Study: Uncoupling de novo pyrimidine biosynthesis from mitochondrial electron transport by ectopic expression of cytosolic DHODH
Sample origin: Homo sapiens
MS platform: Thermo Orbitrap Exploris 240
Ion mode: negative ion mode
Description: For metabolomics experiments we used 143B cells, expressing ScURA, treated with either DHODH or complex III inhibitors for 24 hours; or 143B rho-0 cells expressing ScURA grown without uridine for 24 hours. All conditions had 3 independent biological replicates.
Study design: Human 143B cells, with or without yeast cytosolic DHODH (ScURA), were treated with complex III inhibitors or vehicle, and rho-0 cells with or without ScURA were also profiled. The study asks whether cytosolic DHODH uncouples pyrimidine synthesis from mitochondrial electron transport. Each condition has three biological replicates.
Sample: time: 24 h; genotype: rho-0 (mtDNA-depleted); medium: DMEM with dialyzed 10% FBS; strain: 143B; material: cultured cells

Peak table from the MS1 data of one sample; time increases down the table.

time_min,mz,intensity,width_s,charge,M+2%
0.37,80.965,4.9e5,63,-,-
0.37,102.064,2.5e5,7,-,-
0.40,60.986,4.9e5,6,-,-
0.40,129.056,3.6e5,22,-,-
0.43,101.024,3.9e5,25,-,-
0.43,199.134,1.7e5,24,-,-
0.46,312.011,2.9e5,39,-,-
0.46,178.903,2.7e5,41,-,-
0.48,60.987,6.3e5,7,-,-
0.48,60.009,2.4e5,11,-,-
0.49,60.986,4.9e5,7,-,-
0.51,169.098,2.3e5,13,-,-
0.51,206.950,1.7e5,7,-,-
0.53,143.071,2.1e5,10,-,-
0.56,255.237,2.1e5,10,-,-
0.56,89.043,1.9e5,18,-,-
0.56,86.025,1.7e5,9,-,-
0.56,140.978,1.5e5,8,-,-
0.56,131.071,1.3e5,7,-,-
0.57,290.029,2.8e5,22,-,-
0.60,102.064,1.8e5,16,-,-
0.62,60.986,6.1e5,13,-,-
0.62,157.087,2.3e5,42,-,-
0.68,143.108,2.9e5,16,-,-
0.68,115.076,2.3e5,9,-,-
0.70,226.862,5.3e5,22,-,-
0.75,226.864,4.5e5,9,-,-
0.75,71.014,2.0e5,4,-,-
0.75,205.160,2.0e5,5,-,-
0.78,60.009,2.8e5,18,-,-
0.78,143.071,1.3e5,9,-,-
0.79,122.968,2.4e5,16,-,-
0.81,61.005,2.2e5,6,-,-
0.81,114.020,1.4e5,8,-,-
0.81,244.906,1.1e5,8,-,-
0.82,60.986,6.7e5,7,-,-
0.87,162.982,2.0e5,20,-,-
0.89,168.050,2.0e5,11,-,-
0.90,169.098,2.4e5,21,-,-
0.90,377.982,1.8e5,9,-,-
